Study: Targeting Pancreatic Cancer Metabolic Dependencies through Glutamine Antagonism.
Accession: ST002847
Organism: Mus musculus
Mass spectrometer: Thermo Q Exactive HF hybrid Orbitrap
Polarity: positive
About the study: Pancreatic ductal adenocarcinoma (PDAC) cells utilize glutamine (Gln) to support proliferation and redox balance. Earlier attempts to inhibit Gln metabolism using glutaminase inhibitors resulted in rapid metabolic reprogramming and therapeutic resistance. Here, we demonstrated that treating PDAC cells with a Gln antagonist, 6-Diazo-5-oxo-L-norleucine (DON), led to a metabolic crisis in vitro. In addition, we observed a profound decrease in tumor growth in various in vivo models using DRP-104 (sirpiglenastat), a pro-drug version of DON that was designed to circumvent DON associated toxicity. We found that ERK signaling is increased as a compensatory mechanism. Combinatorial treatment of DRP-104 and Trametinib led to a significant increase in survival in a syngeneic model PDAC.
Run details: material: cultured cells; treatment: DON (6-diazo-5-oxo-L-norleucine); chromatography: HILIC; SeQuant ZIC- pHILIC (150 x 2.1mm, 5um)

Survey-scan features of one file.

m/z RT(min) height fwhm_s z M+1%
247.1391 10.46 3.9e4 14 - -
174.0332 10.46 3.5e4 11 - -
168.0688 10.48 1.9e5 73 - -
233.0628 10.48 1.9e5 18 - -
129.0547 10.48 1.9e5 10 - -
168.0766 10.48 1.6e5 10 - -
83.0497 10.48 1.0e5 12 - -
147.0650 10.48 8.5e4 11 - -
69.0342 10.48 8.4e4 13 - -
226.1795 10.48 8.1e4 62 - -
194.0480 10.48 6.3e4 18 - -
174.0871 10.48 4.6e4 23 - -
165.0757 10.51 1.3e5 13 - -
263.0731 10.51 1.2e5 13 - -
111.0442 10.51 1.1e5 16 - -
228.1957 10.51 8.1e4 54 - -
163.0712 10.51 6.7e4 23 - -
198.0550 10.51 3.9e4 16 - -
212.0397 10.53 2.0e5 31 - -
304.0856 10.53 1.7e5 8 - -
287.0591 10.53 1.4e5 9 - -
230.1130 10.53 1.1e5 13 - -
212.2065 10.53 6.8e4 26 - -
85.0290 10.53 6.3e4 14 - -
251.0384 10.53 5.1e4 9 - -
194.0844 10.56 1.1e5 60 - -
210.0976 10.56 9.1e4 14 - -
380.1106 10.56 7.8e4 9 - -
332.0939 10.56 7.2e4 9 - -
228.1074 10.56 5.6e4 10 - -
323.0896 10.56 5.0e4 10 - -
148.0602 10.56 3.4e4 11 - -
308.0901 10.58 1.7e5 22 - -
80.9484 10.58 1.1e5 26 - -
333.0852 10.58 8.2e4 10 - -
229.1184 10.58 3.8e4 24 - -
223.0810 10.61 9.0e4 15 - -
247.1283 10.61 7.3e4 17 - -
211.9824 10.61 6.2e4 24 - -
211.1534 10.61 5.3e4 9 - -
